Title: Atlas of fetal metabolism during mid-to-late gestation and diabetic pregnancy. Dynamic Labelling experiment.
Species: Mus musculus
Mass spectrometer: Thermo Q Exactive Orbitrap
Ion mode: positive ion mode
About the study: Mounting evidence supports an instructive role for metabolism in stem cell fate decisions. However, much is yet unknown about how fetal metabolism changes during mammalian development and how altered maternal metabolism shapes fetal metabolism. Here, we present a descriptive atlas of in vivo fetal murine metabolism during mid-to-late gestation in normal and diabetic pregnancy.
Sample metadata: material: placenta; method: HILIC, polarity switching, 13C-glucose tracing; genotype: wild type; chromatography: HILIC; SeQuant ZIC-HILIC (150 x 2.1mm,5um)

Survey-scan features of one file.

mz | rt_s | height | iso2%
622.8732 | 1433 | 2.3e3 | -
224.1275 | 1433 | 2.2e3 | -
538.0107 | 1436 | 2.6e3 | -
280.1616 | 1439 | 2.5e3 | -
163.1155 | 1439 | 2.3e3 | -
174.1485 | 1439 | 2.2e3 | -
156.0418 | 1443 | 3.5e3 | -
242.2835 | 1443 | 3.5e3 | -
209.1282 | 1443 | 2.6e3 | -
392.2864 | 1446 | 2.4e3 | -
121.0648 | 1446 | 2.4e3 | -
166.1224 | 1446 | 2.3e3 | -
282.2056 | 1449 | 3.8e3 | -
327.3360 | 1449 | 3.4e3 | -
147.1166 | 1449 | 2.6e3 | -
249.1844 | 1449 | 2.5e3 | -
177.0907 | 1449 | 2.4e3 | -
282.2207 | 1449 | 2.3e3 | -
277.1791 | 1449 | 2.3e3 | -
355.3671 | 1453 | 4.6e3 | -
217.1583 | 1453 | 2.6e3 | -
120.0555 | 1453 | 2.5e3 | -
194.9970 | 1453 | 2.2e3 | -
212.1272 | 1456 | 3.3e3 | -
212.1050 | 1459 | 1.1e4 | -
438.3773 | 1459 | 3.5e3 | -
79.0241 | 1459 | 2.8e3 | -
244.1175 | 1459 | 2.7e3 | -
194.0978 | 1459 | 2.3e3 | -
517.9024 | 1459 | 2.0e3 | -
95.0859 | 1463 | 8.2e4 | -
126.0219 | 1463 | 4.2e3 | -
271.2259 | 1463 | 2.8e3 | -
97.0400 | 1463 | 2.6e3 | -
178.0352 | 1463 | 2.5e3 | -
170.1285 | 1463 | 2.2e3 | -
129.1273 | 1463 | 1.9e3 | -
224.0914 | 1466 | 3.0e3 | -
417.9560 | 1466 | 3.0e3 | -
241.2157 | 1466 | 2.4e3 | -
214.9834 | 1466 | 2.4e3 | -
188.1279 | 1470 | 3.1e3 | -
179.1063 | 1470 | 2.9e3 | -
512.9467 | 1470 | 2.6e3 | -
146.0809 | 1470 | 2.6e3 | -
167.1428 | 1470 | 2.3e3 | -
109.1014 | 1473 | 4.7e4 | -
112.1211 | 1473 | 4.3e3 | -
482.4034 | 1473 | 3.7e3 | -
112.1080 | 1476 | 3.7e4 | -
280.1205 | 1476 | 4.7e3 | -
622.8725 | 1476 | 2.9e3 | -
186.1486 | 1476 | 2.4e3 | -
87.0445 | 1479 | 2.8e3 | -
409.2126 | 1479 | 2.3e3 | -
232.1174 | 1479 | 2.2e3 | -
107.0493 | 1479 | 2.1e3 | -
112.0987 | 1483 | 5.1e3 | -
315.2998 | 1483 | 3.1e3 | -
526.4294 | 1483 | 2.4e3 | -
184.1329 | 1483 | 2.1e3 | -
166.1224 | 1483 | 2.0e3 | -
194.0889 | 1483 | 1.9e3 | -
159.0762 | 1486 | 2.4e3 | -
140.0816 | 1486 | 2.3e3 | -
299.2572 | 1490 | 3.1e3 | -
95.0859 | 1493 | 8.7e4 | -
165.1020 | 1493 | 2.8e3 | -
153.0655 | 1493 | 2.2e3 | -
308.1957 | 1496 | 2.4e3 | -
144.9819 | 1500 | 4.8e4 | -
182.0478 | 1500 | 2.9e3 | -
461.9453 | 1500 | 2.3e3 | -
112.0991 | 1503 | 5.1e3 | -
195.1126 | 1503 | 2.5e3 | -
191.1274 | 1503 | 2.4e3 | -
152.0704 | 1503 | 2.3e3 | -
217.1583 | 1503 | 2.2e3 | -
270.1329 | 1507 | 2.2e3 | -
95.0859 | 1510 | 8.8e4 | -
392.2863 | 1510 | 2.9e3 | -
188.1280 | 1510 | 2.9e3 | -
108.0447 | 1510 | 2.5e3 | -
126.0661 | 1510 | 2.3e3 | -
304.2992 | 1513 | 5.4e3 | -
151.0752 | 1513 | 2.6e3 | -
230.2472 | 1517 | 2.6e4 | -
141.1384 | 1517 | 3.1e3 | -
394.1881 | 1517 | 2.8e3 | -
197.1169 | 1517 | 2.7e3 | -
258.1525 | 1517 | 2.7e3 | -
596.8759 | 1517 | 2.0e3 | -
95.0607 | 1520 | 4.5e4 | -
169.1333 | 1520 | 3.2e3 | -
284.1678 | 1523 | 2.7e3 | -
171.1201 | 1527 | 3.5e3 | -
207.1741 | 1527 | 2.7e3 | -
130.0650 | 1527 | 2.6e3 | -
129.1273 | 1527 | 2.3e3 | -
287.2208 | 1527 | 2.1e3 | -
258.1094 | 1530 | 2.4e3 | -
271.2260 | 1530 | 2.3e3 | -
285.1797 | 1533 | 2.9e3 | -
186.1486 | 1533 | 2.3e3 | -
270.2782 | 1533 | 1.9e3 | -
147.0762 | 1533 | 1.8e3 | -
328.2009 | 1537 | 3.2e3 | -
100.0760 | 1540 | 4.3e4 | -
112.1083 | 1540 | 3.7e4 | -
225.1843 | 1540 | 3.3e3 | -
90.0917 | 1544 | 4.3e4 | -
136.0213 | 1544 | 4.0e4 | -
202.2161 | 1544 | 1.8e4 | -
112.1256 | 1544 | 5.4e3 | -
98.0715 | 1544 | 3.0e3 | -
178.0352 | 1544 | 2.0e3 | -
228.2680 | 1547 | 3.3e3 | -
167.1428 | 1547 | 2.9e3 | -
112.1085 | 1550 | 4.1e4 | -
264.1586 | 1550 | 3.2e3 | -
155.1176 | 1550 | 3.1e3 | -
309.1798 | 1550 | 2.6e3 | -
85.0652 | 1550 | 2.5e3 | -
371.3146 | 1550 | 2.1e3 | -
170.0809 | 1553 | 2.6e3 | -
184.1328 | 1553 | 2.0e3 | -
95.0607 | 1557 | 5.1e4 | -
664.4541 | 1557 | 3.3e3 | -
134.0711 | 1557 | 2.8e3 | -
120.0556 | 1557 | 2.7e3 | -
195.1740 | 1557 | 2.6e3 | -
254.1742 | 1557 | 2.5e3 | -
106.0652 | 1557 | 2.3e3 | -
241.2159 | 1557 | 2.2e3 | -
126.0661 | 1557 | 2.2e3 | -
179.1427 | 1557 | 2.0e3 | -
283.1740 | 1560 | 3.1e3 | -
227.0908 | 1560 | 2.7e3 | -
299.1593 | 1560 | 2.2e3 | -
537.1644 | 1560 | 2.2e3 | -
90.0917 | 1564 | 4.4e4 | -
91.0546 | 1564 | 1.7e4 | -
217.1583 | 1564 | 2.4e3 | -
622.8724 | 1564 | 2.4e3 | -
198.1234 | 1564 | 2.3e3 | -
95.0859 | 1567 | 9.4e4 | -
136.0213 | 1567 | 3.7e4 | -
113.1113 | 1567 | 3.0e3 | -
258.1525 | 1567 | 2.7e3 | -
181.1583 | 1567 | 2.5e3 | -
95.0607 | 1570 | 5.4e4 | -
429.0586 | 1570 | 2.6e4 | 72
141.1132 | 1570 | 1.6e4 | -
308.1961 | 1570 | 2.8e3 | -
150.1122 | 1570 | 2.8e3 | -
124.0506 | 1570 | 2.4e3 | -
188.1279 | 1570 | 2.4e3 | -
168.0651 | 1570 | 2.0e3 | -
250.9994 | 1574 | 3.7e3 | -
174.1850 | 1577 | 5.3e3 | -
394.0449 | 1577 | 3.7e3 | -
249.1843 | 1577 | 3.2e3 | -
121.0648 | 1577 | 2.9e3 | -
271.2260 | 1577 | 2.8e3 | -
120.0809 | 1577 | 2.8e3 | -
526.4293 | 1577 | 2.7e3 | -
146.0808 | 1577 | 2.6e3 | -
200.1836 | 1577 | 2.6e3 | -
166.1224 | 1577 | 2.5e3 | -
328.2011 | 1577 | 2.1e3 | -
158.1901 | 1580 | 5.3e3 | -
222.1122 | 1580 | 2.8e3 | -
163.1155 | 1580 | 2.0e3 | -
171.1201 | 1584 | 4.0e3 | -
130.0320 | 1584 | 3.0e3 | -
460.0337 | 1584 | 2.6e3 | -
201.1230 | 1584 | 1.9e3 | -
90.0917 | 1587 | 4.8e4 | -
224.0912 | 1587 | 2.8e3 | -
181.0856 | 1587 | 2.4e3 | -
177.0907 | 1587 | 2.3e3 | -
596.8757 | 1587 | 2.2e3 | -
167.1177 | 1587 | 2.2e3 | -
108.0447 | 1587 | 2.2e3 | -
159.1571 | 1587 | 1.9e3 | -
186.2213 | 1591 | 7.1e4 | -
87.0445 | 1594 | 2.7e3 | -
185.1281 | 1594 | 2.2e3 | -
174.1122 | 1594 | 2.1e3 | -
152.0704 | 1597 | 2.8e3 | -
221.1360 | 1597 | 2.2e3 | -
106.0652 | 1601 | 2.7e3 | -
129.1274 | 1601 | 2.5e3 | -
224.1274 | 1601 | 2.4e3 | -
452.3201 | 1601 | 2.3e3 | -
163.0386 | 1604 | 3.4e3 | -
495.9327 | 1604 | 2.5e3 | -
421.1984 | 1607 | 2.8e3 | -
150.0911 | 1607 | 2.6e3 | -
113.0904 | 1607 | 2.6e3 | -
126.1025 | 1611 | 3.0e3 | -
260.9058 | 1611 | 2.6e3 | -
223.1435 | 1611 | 2.0e3 | -
95.0607 | 1614 | 5.5e4 | -
253.1791 | 1614 | 2.9e3 | -
150.1121 | 1614 | 2.8e3 | -
270.1329 | 1614 | 2.8e3 | -
244.1902 | 1614 | 2.4e3 | -
241.2157 | 1614 | 2.4e3 | -
95.0859 | 1617 | 9.3e4 | -
179.1426 | 1617 | 2.3e3 | -
302.1376 | 1617 | 2.2e3 | -
212.1030 | 1620 | 1.2e4 | -
334.1109 | 1620 | 3.3e3 | -
277.1790 | 1620 | 2.9e3 | -
294.1328 | 1620 | 2.4e3 | -
100.0760 | 1624 | 4.1e4 | -
182.0479 | 1624 | 2.6e3 | -
145.9853 | 1624 | 2.5e3 | -
188.1279 | 1624 | 2.2e3 | -
104.0709 | 1627 | 9.7e4 | -
90.0917 | 1627 | 5.1e4 | -
98.0715 | 1627 | 2.6e3 | -
287.2209 | 1627 | 2.5e3 | -
120.0555 | 1627 | 2.2e3 | -
318.1537 | 1631 | 2.5e3 | -
97.0400 | 1631 | 2.5e3 | -
284.1485 | 1631 | 2.0e3 | -
95.0607 | 1634 | 5.6e4 | -
112.1083 | 1634 | 4.1e4 | -
408.8718 | 1634 | 2.8e3 | -
130.1536 | 1637 | 5.0e3 | -
128.1433 | 1637 | 2.7e3 | -
214.1069 | 1637 | 2.4e3 | -
260.9058 | 1637 | 2.1e3 | -
90.0917 | 1641 | 5.5e4 | -
212.1083 | 1641 | 7.6e3 | -
96.0809 | 1641 | 3.4e3 | -
168.1017 | 1641 | 2.8e3 | -
269.2470 | 1641 | 2.4e3 | -
212.0863 | 1644 | 1.5e4 | -
223.1686 | 1644 | 2.8e3 | -
186.1486 | 1644 | 2.3e3 | -
148.1118 | 1648 | 2.9e3 | -
146.0810 | 1648 | 2.7e3 | -
184.0966 | 1648 | 2.6e3 | -
482.4035 | 1648 | 2.5e3 | -
195.1127 | 1648 | 2.4e3 | -
184.1328 | 1648 | 2.1e3 | -
131.1626 | 1651 | 9.8e4 | -
130.1535 | 1651 | 8.4e3 | -
206.0666 | 1651 | 2.7e3 | -
181.0856 | 1651 | 2.6e3 | -
162.0758 | 1654 | 2.5e3 | -
155.0812 | 1654 | 2.2e3 | -
90.0917 | 1661 | 5.8e4 | -
394.1880 | 1661 | 2.9e3 | -
224.0913 | 1664 | 2.2e3 | -
131.0814 | 1668 | 3.3e3 | -
